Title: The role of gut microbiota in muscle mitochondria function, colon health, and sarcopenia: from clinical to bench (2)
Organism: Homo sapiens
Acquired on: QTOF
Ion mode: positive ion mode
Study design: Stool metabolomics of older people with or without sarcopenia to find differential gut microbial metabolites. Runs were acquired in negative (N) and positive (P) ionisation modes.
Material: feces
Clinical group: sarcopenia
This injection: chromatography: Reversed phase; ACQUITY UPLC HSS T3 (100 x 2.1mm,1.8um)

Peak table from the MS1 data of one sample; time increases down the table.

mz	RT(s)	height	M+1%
269.098	182	3.0e2	-
223.044	182	1.3e3	-
95.085	182	6.0e2	-
327.139	182	3.0e2	-
366.176	183	7.1e2	-
350.171	183	5.5e2	-
207.079	183	5.5e2	-
283.065	183	4.1e2	-
421.167	183	5.2e2	-
299.196	183	4.0e2	-
302.096	184	1.3e3	-
267.121	184	9.7e2	-
331.223	184	3.6e2	-
317.175	184	4.7e2	-
299.163	184	4.5e2	-
214.087	185	1.3e3	-
127.006	185	1.0e3	-
541.238	185	5.3e2	-
168.081	185	4.7e2	-
188.070	185	4.0e2	-
71.953	185	3.3e2	-
194.154	185	1.5e3	-
275.139	185	7.1e2	-
186.111	185	5.2e2	-
201.992	185	4.2e2	-
91.055	185	3.8e2	-
143.073	185	3.8e2	-
279.169	186	3.9e2	-
260.185	186	3.3e2	-
168.033	186	3.0e2	-
227.127	186	6.8e2	-
171.101	186	3.7e2	-
362.252	186	3.5e2	-
130.065	187	7.3e2	-
165.091	187	6.1e2	-
253.143	187	4.5e2	-
147.092	187	4.5e2	-
113.964	187	4.1e2	-
232.003	187	3.8e2	-
273.123	187	3.7e2	-
360.164	187	3.3e2	-
313.162	187	3.1e2	-
251.090	187	2.7e2	-
209.117	187	7.9e2	-
267.084	187	5.7e2	-
239.138	187	5.6e2	-
153.054	187	4.9e2	-
141.091	187	3.9e2	-
330.238	187	3.7e2	-
197.117	187	3.5e2	-
307.115	187	3.1e2	-
287.102	187	3.1e2	-
223.094	188	7.2e2	-
81.070	188	6.0e2	-
309.132	188	5.0e2	-
285.127	188	4.7e2	-
219.112	188	4.7e2	-
342.201	188	3.5e2	-
239.089	188	3.4e2	-
107.086	188	2.8e2	-
225.111	188	1.2e3	-
195.101	188	5.0e2	-
228.087	188	5.0e2	-
100.076	188	4.3e2	-
53.020	188	2.9e2	-
137.096	189	4.1e2	-
97.065	189	4.0e2	-
123.081	189	3.4e2	-
85.065	189	3.4e2	-
377.145	190	9.2e2	-
211.133	190	6.4e2	-
541.238	190	4.9e2	-
283.146	190	4.9e2	-
263.139	190	4.2e2	-
331.128	190	3.7e2	-
191.107	190	3.6e2	-
143.073	190	3.4e2	-
309.137	190	4.5e2	-
111.044	190	3.8e2	-
69.994	190	2.7e2	-
167.106	191	1.0e3	-
274.104	191	9.2e2	-
354.145	191	7.0e2	-
311.147	191	5.8e2	-
168.081	191	4.9e2	-
86.061	191	4.3e2	-
309.181	191	3.9e2	-
93.070	191	3.6e2	-
355.144	191	3.5e2	-
472.274	191	1.2e3	-
477.230	191	1.0e3	-
215.126	191	4.4e2	-
107.049	191	4.4e2	-
79.055	191	3.6e2	-
266.175	192	7.1e2	-
215.082	192	6.1e2	-
127.076	192	5.1e2	-
251.127	192	5.0e2	-
325.125	192	4.3e2	-
169.122	192	3.5e2	-
261.170	192	6.3e2	-
227.175	192	6.1e2	-
235.095	192	2.7e2	-
243.114	193	1.1e3	-
327.141	193	9.3e2	-
289.118	193	8.1e2	-
193.122	193	2.6e2	-
207.101	193	1.2e3	-
349.139	193	3.7e2	-
512.318	194	9.4e2	-
281.077	194	3.6e2	-
158.118	194	6.7e2	-
189.091	194	6.3e2	-
345.237	194	4.6e2	-
89.060	194	3.9e2	-
349.185	194	3.3e2	-
256.166	194	3.1e2	-
232.003	194	2.7e2	-
283.109	195	8.3e2	-
242.101	195	4.0e2	-
313.162	195	3.8e2	-
251.131	196	4.6e2	-
267.078	196	4.6e2	-
109.065	196	4.4e2	-
249.111	196	4.4e2	-
239.126	196	3.6e2	-
281.135	196	3.5e2	-
245.095	197	1.4e3	-
261.123	197	6.7e2	-
388.175	197	5.2e2	-
283.151	197	3.8e2	-
239.089	197	3.9e2	-
249.063	198	1.0e3	-
131.930	198	2.7e2	-
325.049	199	3.3e2	-
70.958	199	2.6e2	-
275.186	201	5.5e2	-
393.151	202	9.1e2	-
170.117	202	8.8e2	-
188.128	202	6.8e2	-
156.102	202	6.3e2	-
323.110	202	6.1e2	-
192.065	202	4.6e2	-
346.212	202	4.4e2	-
347.123	203	1.0e3	-
495.240	203	1.3e3	-
68.994	203	3.4e2	-
194.154	204	4.9e2	-
321.094	205	4.7e2	-
281.093	206	7.6e2	-
309.131	206	3.1e2	-
314.175	207	1.6e3	24
256.964	207	8.4e2	-
333.133	207	5.2e2	-
270.109	207	3.4e2	-
127.076	207	2.7e2	-
184.096	208	1.2e3	-
293.099	208	1.0e3	-
269.137	208	6.4e2	-
249.134	208	4.7e2	-
95.085	208	4.4e2	-
113.060	208	4.2e2	-
402.153	208	3.6e2	-
153.092	208	3.5e2	-
271.116	208	3.1e2	-
79.055	208	3.1e2	-
165.091	208	6.9e2	-
581.256	208	5.8e2	-
195.138	208	5.5e2	-
109.065	208	4.7e2	-
281.153	208	4.4e2	-
253.150	208	4.1e2	-
237.110	208	3.0e2	-
256.118	208	3.0e2	-
311.146	208	2.7e2	-
523.229	209	1.2e3	-
317.175	209	8.0e2	-
323.110	209	7.3e2	-
467.262	209	5.5e2	-
362.197	209	5.4e2	-
335.184	209	4.5e2	-
283.114	209	4.1e2	-
253.106	209	3.8e2	-
568.239	210	6.2e2	-
202.087	210	1.1e3	-
292.607	210	7.1e2	-
313.212	211	1.1e3	-
539.266	211	7.8e2	-
536.318	211	5.9e2	-
534.310	211	1.0e3	-
199.096	211	4.2e2	-
209.117	212	1.1e3	-
121.102	212	8.3e2	-
215.082	212	6.4e2	-
191.107	212	5.7e2	-
245.186	212	4.1e2	-
263.089	212	3.4e2	-
404.181	213	4.3e2	-
195.102	213	3.8e2	-
239.088	213	1.1e3	-
